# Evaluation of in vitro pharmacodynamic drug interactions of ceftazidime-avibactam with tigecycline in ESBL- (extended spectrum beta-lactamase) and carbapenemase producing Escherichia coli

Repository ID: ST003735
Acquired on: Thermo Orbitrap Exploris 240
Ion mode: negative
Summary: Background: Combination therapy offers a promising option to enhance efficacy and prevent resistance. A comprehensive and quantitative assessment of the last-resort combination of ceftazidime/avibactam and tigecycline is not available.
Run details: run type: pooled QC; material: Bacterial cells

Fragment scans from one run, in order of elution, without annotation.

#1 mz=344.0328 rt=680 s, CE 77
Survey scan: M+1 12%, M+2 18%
mz              norm. int. (%)
53.7354         49
70.2290         47
72.4438         43
128.0362        100
310.0433        62

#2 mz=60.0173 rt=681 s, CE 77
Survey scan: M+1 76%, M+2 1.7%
mz              norm. int. (%)
60.0173         100

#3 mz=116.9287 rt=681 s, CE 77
mz              norm. int. (%)
57.9151         1
73.0295         4
83.9312         1
99.9260         36
116.9286        100

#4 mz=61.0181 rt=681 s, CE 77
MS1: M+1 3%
mz              norm. int. (%)
61.0182         100

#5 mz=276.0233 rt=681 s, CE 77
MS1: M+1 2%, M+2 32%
mz              norm. int. (%)
80.9656         17
84.9421         19
112.9571        17
166.0618        21
168.9933        73
171.0088        100
185.0247        32
196.9999        25
229.0148        36

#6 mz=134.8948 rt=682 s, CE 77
mz              norm. int. (%)
78.0195         1
97.9312         1
99.9259         14
134.8949        100

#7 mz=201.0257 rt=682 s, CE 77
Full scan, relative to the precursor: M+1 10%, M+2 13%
mz              norm. int. (%)
59.0139         100
61.1050         4
66.3989         5
74.1341         5
121.5755        4
123.3813        4
132.8434        4
157.0355        6
189.4707        5
190.7575        5

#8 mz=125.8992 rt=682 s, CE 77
mz              norm. int. (%)
42.2091         2
50.2316         2
69.4765         2
78.3931         2
102.5068        2
125.9000        100

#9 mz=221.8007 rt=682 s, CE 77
mz              norm. int. (%)
92.0364         6
120.1366        7
123.9022        100
221.8002        9

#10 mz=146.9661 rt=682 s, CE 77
mz              norm. int. (%)
45.9936         4
61.9885         100

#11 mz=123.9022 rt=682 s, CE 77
mz              norm. int. (%)
45.3703         1
94.3977         1
123.9022        100

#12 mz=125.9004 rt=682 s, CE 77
mz              norm. int. (%)
49.2159         2
59.6545         2
104.1645        2
108.0549        2
122.2705        2
125.9000        100
